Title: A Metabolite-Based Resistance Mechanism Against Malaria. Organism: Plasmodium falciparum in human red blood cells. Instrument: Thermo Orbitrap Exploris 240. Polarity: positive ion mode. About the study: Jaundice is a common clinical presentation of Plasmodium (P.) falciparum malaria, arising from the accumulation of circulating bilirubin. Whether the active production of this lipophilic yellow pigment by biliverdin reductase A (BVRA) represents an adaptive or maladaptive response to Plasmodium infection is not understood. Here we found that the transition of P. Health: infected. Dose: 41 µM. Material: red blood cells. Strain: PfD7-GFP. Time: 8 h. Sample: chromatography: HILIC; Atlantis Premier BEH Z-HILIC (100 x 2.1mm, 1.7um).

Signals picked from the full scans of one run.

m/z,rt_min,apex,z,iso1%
85.076,0.03,5.9e5,-,-
124.087,0.03,6.0e4,-,-
110.020,0.04,5.1e5,-,-
180.990,0.04,4.3e5,-,-
159.969,0.04,4.1e5,-,-
328.915,0.04,4.1e5,-,-
183.988,0.04,3.7e5,-,-
287.888,0.04,3.6e5,-,-
616.176,0.04,3.5e5,1,42
89.507,0.04,3.1e5,-,-
181.988,0.04,2.6e5,-,-
200.995,0.04,1.8e5,-,-
138.995,0.04,1.7e5,-,-
183.985,0.04,1.6e5,-,-
98.512,0.04,1.2e5,-,-
154.990,0.04,1.2e5,-,-
140.962,0.04,1.0e5,-,-
139.963,0.04,9.1e4,-,-
182.990,0.04,6.6e4,-,-
393.338,0.15,1.0e5,1,22
76.039,0.24,2.7e5,-,-
194.117,0.37,1.7e5,-,-
680.479,0.72,4.8e5,1,38
663.452,0.72,2.5e5,1,51
628.194,0.72,2.0e5,1,54
707.490,0.72,1.6e5,1,48
702.212,0.72,1.3e5,1,57
721.506,0.72,1.0e5,1,54
776.231,0.72,6.4e4,1,70
171.149,0.74,2.6e5,-,-
554.175,0.74,1.9e5,1,48
659.480,0.74,1.0e5,2,58
750.406,0.74,9.9e4,1,54
448.290,0.74,9.0e4,-,-
371.101,0.74,7.2e4,-,-
585.270,0.75,2.3e5,1,36
584.262,0.75,2.1e5,-,-
570.457,0.75,1.2e5,1,24
593.441,0.75,9.8e4,2,71
637.467,0.75,9.7e4,2,68
615.454,0.75,9.7e4,2,66
645.465,0.75,8.8e4,2,65
463.342,0.75,8.6e4,2,51
540.446,0.75,8.5e4,1,33
403.232,0.75,8.2e4,-,-
579.426,0.75,8.0e4,2,96
601.439,0.75,7.8e4,2,77
584.472,0.75,7.5e4,1,33
557.413,0.75,7.4e4,2,75
571.428,0.75,7.3e4,2,60
703.506,0.75,7.1e4,2,86
658.509,0.75,6.9e4,-,-
492.363,0.75,6.9e4,-,-
623.452,0.75,6.8e4,2,90
514.376,0.75,6.7e4,-,-
535.399,0.75,6.0e4,-,-
681.995,0.75,5.8e4,-,-
470.350,0.75,5.7e4,-,-
425.214,0.75,5.7e4,-,-
424.363,0.77,4.4e5,1,22
336.310,0.77,3.9e5,1,21
380.337,0.77,3.8e5,1,21
468.389,0.77,3.7e5,1,29
512.415,0.77,3.6e5,1,27
333.299,0.77,3.3e5,1,16
394.352,0.77,3.0e5,1,27
556.441,0.77,2.8e5,1,34
438.378,0.77,2.4e5,1,27
600.467,0.77,2.1e5,1,35
370.258,0.77,2.0e5,1,17
378.357,0.77,1.8e5,1,23
644.493,0.77,1.7e5,1,31
267.172,0.77,1.5e5,1,14
319.284,0.77,1.5e5,-,-
408.368,0.77,1.4e5,1,21
364.342,0.77,1.3e5,-,-
496.420,0.77,1.2e5,1,24
558.420,0.77,1.0e5,-,-
688.519,0.77,9.2e4,-,-
614.483,0.77,8.5e4,1,37
237.112,0.77,8.1e4,-,-
363.310,0.77,7.5e4,-,-
732.546,0.77,7.4e4,1,48
274.146,0.77,7.3e4,-,-
485.356,0.77,7.2e4,2,68
426.306,0.77,6.4e4,-,-
377.325,0.77,5.8e4,-,-
628.499,0.77,5.7e4,-,-
343.128,0.78,2.3e5,-,-
460.269,0.78,1.8e5,1,32
308.279,0.78,1.6e5,-,-
293.174,0.78,1.6e5,-,-
386.253,0.78,1.3e5,-,-
291.253,0.78,9.3e4,-,-
301.154,0.78,8.3e4,-,-
296.258,0.78,7.8e4,-,-
298.274,0.78,7.6e4,-,-
435.212,0.78,7.0e4,-,-
433.199,0.78,6.5e4,-,-
352.305,0.78,6.0e4,-,-
280.263,0.78,5.7e4,-,-
254.102,0.80,4.8e5,1,13
277.201,0.80,4.6e5,1,16
171.138,0.80,3.6e5,-,-
500.379,0.80,3.0e5,1,24
331.128,0.80,2.9e5,-,-
311.185,0.80,2.2e5,-,-
432.237,0.80,1.9e5,-,-
322.258,0.80,1.9e5,-,-
208.097,0.80,1.7e5,-,-
326.378,0.80,1.3e5,1,32
359.160,0.80,1.2e5,-,-
341.195,0.80,1.1e5,-,-
415.211,0.80,1.1e5,-,-
368.264,0.80,1.0e5,-,-
277.179,0.80,1.0e5,-,-
158.154,0.80,8.9e4,-,-
225.148,0.80,8.8e4,-,-
293.196,0.80,8.7e4,-,-
356.243,0.80,7.2e4,-,-
309.169,0.80,6.9e4,-,-
256.227,0.80,6.4e4,-,-
358.222,0.80,6.1e4,-,-
547.218,0.81,3.9e5,1,29
255.112,0.81,2.4e5,-,-
178.086,0.81,1.7e5,-,-
369.142,0.81,1.6e5,-,-
625.177,0.81,1.6e5,1,37
392.218,0.81,1.5e5,-,-
271.107,0.81,1.2e5,-,-
324.238,0.81,9.6e4,-,-
198.112,0.81,9.0e4,-,-
385.116,0.81,8.2e4,-,-
562.217,0.81,7.9e4,-,-
338.253,0.81,7.7e4,-,-
382.279,0.81,7.1e4,-,-
310.222,0.81,6.4e4,-,-
283.107,0.81,6.0e4,-,-
80.049,0.83,5.8e5,-,-
214.180,0.83,2.8e5,-,-
83.060,0.83,2.6e5,-,-
82.065,0.83,2.2e5,-,-
479.205,0.83,2.0e5,-,-
391.186,0.83,1.8e5,1,23
285.123,0.83,1.7e5,-,-
480.213,0.83,1.6e5,-,-
478.197,0.83,1.5e5,-,-
367.268,0.83,1.5e5,-,-
240.086,0.83,1.5e5,-,-
443.232,0.83,9.8e4,-,-
542.249,0.83,8.8e4,-,-
629.173,0.83,7.9e4,-,-
389.170,0.83,7.6e4,-,-
227.128,0.83,7.5e4,-,-
613.265,0.83,6.9e4,-,-
329.113,0.83,6.7e4,-,-
421.196,0.83,6.5e4,-,-
202.180,0.83,6.2e4,-,-
274.165,0.83,6.1e4,-,-
611.249,0.83,5.9e4,-,-
404.206,0.83,5.8e4,-,-
330.227,0.83,5.6e4,-,-
184.097,0.85,4.5e5,-,-
326.253,0.85,3.9e5,-,-
375.155,0.85,3.8e5,1,24
152.070,0.85,3.0e5,-,-
272.113,0.85,2.5e5,-,-
200.164,0.85,2.5e5,-,-
182.154,0.85,1.8e5,-,-
207.159,0.85,1.3e5,-,-
376.189,0.85,1.0e5,-,-
249.169,0.85,9.6e4,-,-
481.217,0.85,8.8e4,-,-
180.102,0.85,8.4e4,-,-
244.154,0.85,7.2e4,-,-
242.284,0.85,6.0e4,-,-
268.212,0.85,5.7e4,-,-
180.065,0.85,5.6e4,-,-
244.190,0.86,5.7e5,-,-
345.144,0.86,5.5e5,1,18
226.180,0.86,4.1e5,-,-
377.170,0.86,3.5e5,1,23
194.081,0.86,3.0e5,-,-
299.139,0.86,1.7e5,1,20
540.233,0.86,1.3e5,1,31
624.170,0.86,8.2e4,-,-
436.186,0.86,6.8e4,-,-
422.228,0.86,6.8e4,-,-
510.223,0.86,6.4e4,-,-
288.180,0.86,5.9e4,-,-
196.097,0.88,5.8e5,-,-
471.176,0.88,4.2e5,1,24
316.118,0.88,2.8e5,-,-
599.249,0.88,2.2e5,1,39
186.149,0.88,1.9e5,-,-
295.211,0.88,1.2e5,-,-
230.175,0.88,1.1e5,-,-
496.207,0.88,1.1e5,-,-
333.180,0.88,1.1e5,-,-
296.243,0.88,9.7e4,-,-
